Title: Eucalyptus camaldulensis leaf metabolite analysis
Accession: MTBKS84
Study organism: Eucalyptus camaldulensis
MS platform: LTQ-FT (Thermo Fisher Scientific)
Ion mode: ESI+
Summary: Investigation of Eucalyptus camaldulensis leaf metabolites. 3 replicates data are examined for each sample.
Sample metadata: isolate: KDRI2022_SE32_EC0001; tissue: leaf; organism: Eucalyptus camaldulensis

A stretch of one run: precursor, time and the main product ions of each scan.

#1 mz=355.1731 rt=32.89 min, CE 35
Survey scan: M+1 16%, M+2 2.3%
203.0842 100
193.1295 25
185.1306 12
265.1695 3

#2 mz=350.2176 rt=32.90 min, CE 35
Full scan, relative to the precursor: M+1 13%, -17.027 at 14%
341.1516 100
332.2889 88
227.1425 65
307.1295 65
306.0283 58
264.2337 53
335.1326 52
309.1330 51
304.1912 51
266.7694 46
250.2076 42
323.1387 42
336.2041 33
322.1470 31
269.2363 28
215.0856 28
319.1739 27
282.9279 23
188.1731 23
291.6847 19
220.2788 19
174.9707 16

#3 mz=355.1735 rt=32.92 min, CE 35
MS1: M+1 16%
203.1119 100
193.1394 31
185.1492 9
235.0291 4

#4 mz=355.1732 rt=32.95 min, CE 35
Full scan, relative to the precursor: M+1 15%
203.1231 100
193.2022 24
185.1324 10
337.1499 4
265.2546 3

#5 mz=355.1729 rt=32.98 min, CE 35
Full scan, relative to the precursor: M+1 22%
203.0694 100
193.1396 29
185.0141 12
235.1214 5

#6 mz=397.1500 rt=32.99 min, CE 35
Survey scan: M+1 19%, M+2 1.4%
379.1431 100
331.1487 30
361.2156 27
277.1687 18
301.2271 8
343.1431 6

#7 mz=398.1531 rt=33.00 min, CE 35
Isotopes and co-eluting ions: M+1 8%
380.1485 100
332.2342 27
362.1472 26
278.1492 14
302.1435 8
344.1585 7
277.0999 4

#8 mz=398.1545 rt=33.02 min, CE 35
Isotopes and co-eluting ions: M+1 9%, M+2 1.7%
380.1278 100
362.1524 27
332.1745 26
278.1503 14
344.1582 7
302.1899 7
277.1721 4

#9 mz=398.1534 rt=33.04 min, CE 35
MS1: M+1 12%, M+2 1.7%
380.1559 100
362.1612 29
332.2386 28
278.2584 14
344.2052 7
302.2126 7
277.2891 5
331.3236 3

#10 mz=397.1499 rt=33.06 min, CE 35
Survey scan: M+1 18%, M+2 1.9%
379.1410 100
331.1135 28
361.2414 27
277.1590 17
301.2416 9
343.1259 7

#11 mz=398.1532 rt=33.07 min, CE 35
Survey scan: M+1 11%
380.1425 100
362.1598 29
332.1685 27
278.2059 15
344.1389 8
302.1655 7
277.1576 4

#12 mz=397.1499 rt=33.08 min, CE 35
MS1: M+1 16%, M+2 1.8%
379.1557 100
361.2183 28
331.1376 28
277.2089 17
301.2443 8
343.2101 6

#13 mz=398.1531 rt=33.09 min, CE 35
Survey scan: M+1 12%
380.1634 100
362.1061 28
332.1974 26
278.2098 14
302.2328 7
344.2997 7
277.1086 5
331.3861 3

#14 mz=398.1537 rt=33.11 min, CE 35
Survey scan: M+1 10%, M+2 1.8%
380.1588 100
362.1548 28
332.1959 27
278.1549 14
302.1489 7
344.3192 6
277.1553 5

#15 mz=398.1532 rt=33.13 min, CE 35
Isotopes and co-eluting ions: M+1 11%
380.1541 100
362.1387 27
332.1691 26
278.1607 13
344.1323 7
302.1719 6
277.2238 4

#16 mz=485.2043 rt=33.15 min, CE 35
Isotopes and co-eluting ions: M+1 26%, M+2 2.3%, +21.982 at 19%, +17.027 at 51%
353.2415 100
467.2305 63
439.1711 46
333.1456 42
323.1973 21
369.1799 20
351.1084 19
423.2901 11
441.2287 8
287.1111 8
317.1259 8
207.1130 7
354.3198 6
411.0664 4
261.2936 4
371.1716 3
301.1794 3
427.2187 3

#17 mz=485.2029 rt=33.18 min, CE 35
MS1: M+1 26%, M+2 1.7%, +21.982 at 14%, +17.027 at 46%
353.2040 100
467.2131 56
333.1523 32
439.2136 28
323.2454 20
351.2128 9
369.2759 9
423.2459 8
441.3358 4
287.1747 4
207.0680 4
421.3430 3
354.2101 3
395.2687 3

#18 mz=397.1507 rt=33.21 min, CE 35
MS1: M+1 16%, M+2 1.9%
379.1609 100
331.1517 30
361.1841 28
277.2230 17
301.2184 8
343.2167 7
259.1752 3

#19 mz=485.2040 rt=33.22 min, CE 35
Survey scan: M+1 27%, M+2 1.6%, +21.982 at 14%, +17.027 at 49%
353.1979 100
467.1845 62
323.2385 28
439.1900 27
333.1561 21
351.2656 11
423.2966 7
369.1738 5
441.3076 5
317.2243 4
287.1150 3
425.1442 3
305.2402 3
261.2023 3

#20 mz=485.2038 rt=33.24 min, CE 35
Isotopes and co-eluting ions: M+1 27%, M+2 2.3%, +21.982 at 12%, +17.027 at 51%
353.1936 100
467.1633 78
323.1985 61
439.1851 28
333.0917 21
351.1234 12
423.3142 11
354.2429 6
369.1099 5
261.2522 5
305.2035 4
441.3117 4
425.2982 4
317.1994 4
421.3055 3

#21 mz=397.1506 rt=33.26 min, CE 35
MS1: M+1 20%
379.1205 100
331.2269 31
361.1512 28
277.2302 18
301.2498 8
343.2065 7
259.2055 3

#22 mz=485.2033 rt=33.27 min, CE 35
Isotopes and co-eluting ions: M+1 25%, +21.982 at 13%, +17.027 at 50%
353.1777 100
323.2003 94
467.1840 88
439.1791 30
333.1726 23
423.1739 17
351.1487 12
261.1452 10
305.1932 6
441.3569 6
421.2445 5
425.2445 5
365.2174 5
369.3184 5
203.1039 5
354.1468 4

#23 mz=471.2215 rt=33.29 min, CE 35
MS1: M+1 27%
385.2453 100
351.1150 62
287.1035 43
453.3591 29
319.1767 16
143.1491 13
305.1160 9
413.2359 8
185.1586 8
454.3614 7
352.1378 7
386.1902 4
409.1590 4
309.2964 4
303.2352 4

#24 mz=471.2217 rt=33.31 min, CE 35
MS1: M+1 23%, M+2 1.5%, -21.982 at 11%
385.1754 100
351.2264 62
453.2883 39
287.1561 38
143.1101 30
305.1316 12
319.1317 11
386.1768 11
185.1060 9
413.2371 9
352.2889 7
454.4957 6
201.1485 5
291.1933 4
215.1090 4
303.1916 3

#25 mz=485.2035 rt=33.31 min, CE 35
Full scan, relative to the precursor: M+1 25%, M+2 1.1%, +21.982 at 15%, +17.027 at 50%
323.1728 100
467.2241 57
353.1815 57
333.1577 18
439.2748 16
423.2487 14
351.2180 9
261.1368 8
305.2433 6
425.2029 5
203.0323 5
365.2889 4
441.1327 4
475.8523 3

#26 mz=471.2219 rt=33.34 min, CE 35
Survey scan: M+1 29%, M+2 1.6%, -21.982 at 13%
385.2029 100
351.2182 70
287.1723 47
143.1070 44
453.2103 44
319.1719 33
185.1129 14
413.2380 12
305.1302 11
352.2538 10
308.9855 9
414.2609 9
386.1443 9
389.9483 7
355.4244 5
338.2647 5
411.2638 5
303.1600 4
456.3737 4
454.1892 4
215.0407 3
389.1745 3

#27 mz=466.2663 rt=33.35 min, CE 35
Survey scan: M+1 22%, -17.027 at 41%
328.9667 100
311.0693 76
293.1343 33
448.8361 22
430.7850 16
275.1478 11
167.1092 8
448.1449 3
149.1739 3

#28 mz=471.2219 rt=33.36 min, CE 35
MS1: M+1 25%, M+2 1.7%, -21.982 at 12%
385.1956 100
351.1553 57
287.1897 45
453.2494 42
143.1175 39
319.2032 21
305.1679 19
185.0718 19
413.2937 14
386.1965 14
309.0126 12
352.2839 9
425.2359 8
303.3243 5
371.2000 4
454.3315 4
269.1230 4
410.8931 4
215.1014 4
414.2297 3

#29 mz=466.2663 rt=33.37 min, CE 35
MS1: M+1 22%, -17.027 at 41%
328.9683 100
311.0780 78
293.1524 34
448.7718 25
430.8756 16
275.2109 11
167.1509 8
149.1147 3

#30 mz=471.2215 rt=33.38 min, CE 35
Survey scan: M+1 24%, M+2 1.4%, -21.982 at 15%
385.2248 100
351.2306 77
287.1906 55
453.3014 54
143.1705 34
309.1345 21
305.3291 18
185.0784 17
319.0791 14
413.3109 12
386.2917 10
454.3788 7
352.2169 6
215.1646 6
390.4480 6
424.7744 4
303.1289 4
411.4337 4
338.1030 4
447.8461 4
199.0789 3
227.2088 3

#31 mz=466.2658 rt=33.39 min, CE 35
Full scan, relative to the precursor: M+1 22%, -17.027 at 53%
328.9549 100
311.0435 80
293.1215 34
448.8531 24
430.8694 12
275.1606 11
167.0821 8
430.2595 4

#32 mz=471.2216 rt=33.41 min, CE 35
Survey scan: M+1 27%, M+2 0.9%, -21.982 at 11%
385.2540 100
185.1537 60
351.1786 57
287.1633 48
453.2636 42
309.1230 42
143.1106 32
413.2628 12
305.2520 11
386.2404 9
461.8033 9
303.2027 8
454.1703 7
319.1406 7
352.1110 7
259.1635 3
411.4601 3

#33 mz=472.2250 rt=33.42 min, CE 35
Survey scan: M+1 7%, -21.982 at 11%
386.2912 100
352.1560 91
385.1371 68
454.3298 58
185.0880 44
143.0856 42
351.2286 41
287.2271 38
310.0914 36
309.0917 32
288.2003 32
186.0793 25
306.1463 22
413.2864 21
305.1383 20
453.6551 16
319.1141 16
320.2414 15
414.2933 14
361.0506 13
335.1205 12
144.1512 11

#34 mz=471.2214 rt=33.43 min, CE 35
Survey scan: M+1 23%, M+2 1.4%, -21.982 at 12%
385.1888 100
453.3045 79
351.2149 67
185.0973 63
309.0140 57
287.1257 51
143.1179 27
319.1198 18
413.2386 15
386.3219 13
352.2268 12
305.2246 12
303.1603 11
356.2404 7
215.2097 6
414.3383 5
454.2713 5
409.2996 4
427.3527 4
359.3644 4
443.1900 3
337.1999 3

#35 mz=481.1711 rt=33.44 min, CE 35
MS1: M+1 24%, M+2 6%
349.1486 100
317.1146 87
435.1040 56
463.1213 51
440.1377 48
445.2871 43
443.2024 36
319.2566 21
215.1728 20
400.1118 18
457.1180 17
374.9639 15
466.1875 12
333.1180 12
437.3937 11
311.0840 11
377.1504 9
259.0648 9
301.2345 9
355.1303 7
291.0291 7
405.1463 7

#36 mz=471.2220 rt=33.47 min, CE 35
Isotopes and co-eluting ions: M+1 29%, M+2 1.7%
385.1902 100
309.1191 84
185.1054 70
351.1678 60
453.1968 47
287.2180 35
143.0754 34
319.0178 19
303.1339 17
305.1660 11
310.0255 9
386.3110 9
425.1121 9
413.1980 8
411.2073 7
462.0869 5
443.1982 5
352.2401 5
454.4050 5
306.0007 4
324.1625 4
361.3313 4

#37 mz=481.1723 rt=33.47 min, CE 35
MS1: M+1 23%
317.0923 100
349.2368 89
440.1029 37
435.1728 25
463.1473 23
215.1159 20
445.2289 17
471.7011 17
443.3044 15
319.1750 11
291.1296 10
259.0507 10
466.1699 9
457.0178 8
423.2227 7
230.1356 7
229.0552 7
275.2408 7
375.1266 6
245.1935 6
422.2180 5
311.1572 5

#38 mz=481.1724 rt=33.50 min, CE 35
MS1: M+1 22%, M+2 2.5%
317.0905 100
349.1463 76
440.1495 37
215.1176 19
463.2479 13
435.1205 11
445.1167 11
291.1617 9
443.3308 9
466.2130 9
259.1289 9
422.2653 7
230.1429 7
319.1590 6
229.0801 6
275.1026 5
423.1308 4
307.1017 4
245.1091 4
311.2030 4
457.1501 4
471.9861 3

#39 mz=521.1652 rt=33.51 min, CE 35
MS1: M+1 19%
351.1533 100
503.1570 39

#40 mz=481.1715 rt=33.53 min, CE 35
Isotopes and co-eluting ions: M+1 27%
317.0929 100
349.1767 54
440.1088 32
215.0667 19
291.0893 9
463.0582 9
259.1613 9
230.1465 8
275.2127 8
466.1745 8
445.2359 6
422.0833 6
423.2129 5
435.2373 5
307.1130 4
245.0885 4
229.1091 4
443.2685 4
319.1578 3

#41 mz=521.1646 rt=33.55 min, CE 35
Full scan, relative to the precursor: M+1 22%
351.1696 100
503.1553 37
485.2529 4

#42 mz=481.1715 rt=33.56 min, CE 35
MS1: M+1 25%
317.1508 100
349.1853 43
440.0929 27
215.0951 16
259.0755 13
463.0877 9
291.0652 9
466.0891 8
230.0802 6
245.1722 5
423.1559 5
422.0652 5
229.0891 5
275.1686 5
445.2765 4
309.2065 4
307.0653 3
319.2179 3

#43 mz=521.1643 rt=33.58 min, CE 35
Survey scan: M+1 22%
351.1780 100
503.1629 38
485.2241 4

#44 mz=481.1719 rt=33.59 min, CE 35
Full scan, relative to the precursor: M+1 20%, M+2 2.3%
317.0954 100
349.1609 29
440.1776 25
215.0875 12
259.1197 11
291.2255 10
463.2206 8
230.1127 7
245.0921 4
466.2988 4
275.2401 4
423.2225 4
229.0404 4
422.0923 4

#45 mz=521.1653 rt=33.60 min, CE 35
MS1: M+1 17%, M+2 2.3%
351.1599 100
503.1827 43
485.1243 4

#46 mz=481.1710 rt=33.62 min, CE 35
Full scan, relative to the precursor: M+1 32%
317.0920 100
349.1581 30
440.0960 27
215.0739 13
259.1392 11
291.1263 10
230.1294 8
463.1308 8
275.2438 7
423.1325 6
466.0984 6
422.0427 5
245.1432 5
307.1319 4
229.0182 4
309.2383 3

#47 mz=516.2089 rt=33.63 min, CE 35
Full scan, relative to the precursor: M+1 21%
355.1841 100
317.1902 74
384.3040 60
480.2273 59
318.1635 52
454.4958 50
501.3132 49
391.0985 46
472.2195 45
498.4626 45
485.8880 38
507.0331 38
354.0917 37
470.3211 35
394.1200 32
255.2192 31
412.2062 30
332.2809 28
429.3909 25
286.7191 24
452.7418 24
335.8905 24

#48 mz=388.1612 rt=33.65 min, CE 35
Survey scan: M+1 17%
335.0405 100
230.9732 68
213.1581 31
249.1194 23
353.0291 16
127.0792 15
317.0483 12
248.2670 10
189.1156 8
266.0646 5
352.2661 3

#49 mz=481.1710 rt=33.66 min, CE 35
317.1038 100
349.2133 26
440.1194 25
259.0897 12
215.0946 11
291.1759 8
463.1304 8
230.0618 6
466.1933 5
275.1353 5
229.0995 5
245.0917 5
423.1981 4
422.1024 4
309.1937 4

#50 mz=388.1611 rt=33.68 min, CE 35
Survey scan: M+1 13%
334.9841 100
231.0303 71
213.0974 29
249.0170 23
352.9433 17
127.0968 15
317.1596 13
248.2565 10
189.0678 8
266.1293 6
352.2356 3
145.0750 3
201.1858 3

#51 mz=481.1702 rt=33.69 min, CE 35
317.1223 100
440.1402 26
349.1728 24
215.0861 12
259.1350 11
291.1022 9
463.0974 8
230.0762 6
466.2314 6
275.1732 6
422.1012 4
423.1131 4
245.1594 4
229.1323 3
445.1959 3
235.1852 3

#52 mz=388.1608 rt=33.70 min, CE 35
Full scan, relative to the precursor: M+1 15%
334.9862 100
231.0024 73
213.0703 32
249.1089 24
352.9628 16
317.1226 15
126.9800 14
248.2567 10
189.0151 8
266.0306 6
352.2652 4
201.1103 3
145.1057 3

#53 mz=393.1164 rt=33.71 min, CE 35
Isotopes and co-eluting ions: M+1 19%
349.1422 100
307.2254 6

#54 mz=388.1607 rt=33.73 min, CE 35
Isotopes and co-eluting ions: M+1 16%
334.9956 100
230.9975 67
213.1428 32
249.0247 24
352.9742 16
127.0179 13
317.1273 12
248.2064 10
189.0128 8
265.9981 6
352.3327 5
145.0714 3

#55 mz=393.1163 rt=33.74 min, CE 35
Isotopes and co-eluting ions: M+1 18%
349.1562 100
307.1190 6

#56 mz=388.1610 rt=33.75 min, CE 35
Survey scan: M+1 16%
335.0016 100
230.9637 69
213.0951 31
249.1138 22
352.9796 16
127.0973 14
317.0463 12
248.2115 9
189.1369 7
266.1273 4
352.3184 4
145.0048 3
201.1626 3

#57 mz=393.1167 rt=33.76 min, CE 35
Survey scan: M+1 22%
349.1583 100
307.1416 5

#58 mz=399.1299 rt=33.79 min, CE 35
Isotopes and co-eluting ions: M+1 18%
167.0559 100
223.1241 74
353.0755 57
381.0654 25
371.0999 9
335.2089 8
177.0234 5
165.0130 4

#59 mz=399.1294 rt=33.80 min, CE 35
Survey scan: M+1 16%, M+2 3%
167.0262 100
223.0665 78
353.0547 62
381.0778 20
335.1216 9
371.0626 9
177.1240 4
165.0739 4

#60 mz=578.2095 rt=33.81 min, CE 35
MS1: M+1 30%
560.2872 100
391.2573 84
559.2928 60
415.3384 40
416.2804 35
515.2117 33
516.2188 29
286.3217 28
453.2912 28
367.1588 27
417.3010 26
548.3813 26
324.2854 25
549.2136 24
409.2960 23
534.2142 23
365.6809 22
445.8361 22
366.3718 21
533.5013 21
396.2454 19
569.3190 19

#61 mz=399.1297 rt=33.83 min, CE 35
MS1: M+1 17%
167.0307 100
223.0692 77
353.0439 61
381.0743 21
371.0419 10
335.2123 8
177.0669 5
165.0901 5
235.2203 3

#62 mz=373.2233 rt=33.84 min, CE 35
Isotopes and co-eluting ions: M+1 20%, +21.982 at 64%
211.1913 100
193.0404 35
175.2211 23
135.1145 21
355.1830 16
317.0706 5
109.1124 4
343.0996 4

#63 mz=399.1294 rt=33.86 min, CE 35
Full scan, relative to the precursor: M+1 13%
167.0490 100
223.1224 72
353.0870 56
381.1123 19
371.0487 10
335.1074 8
165.1376 4
177.1079 4
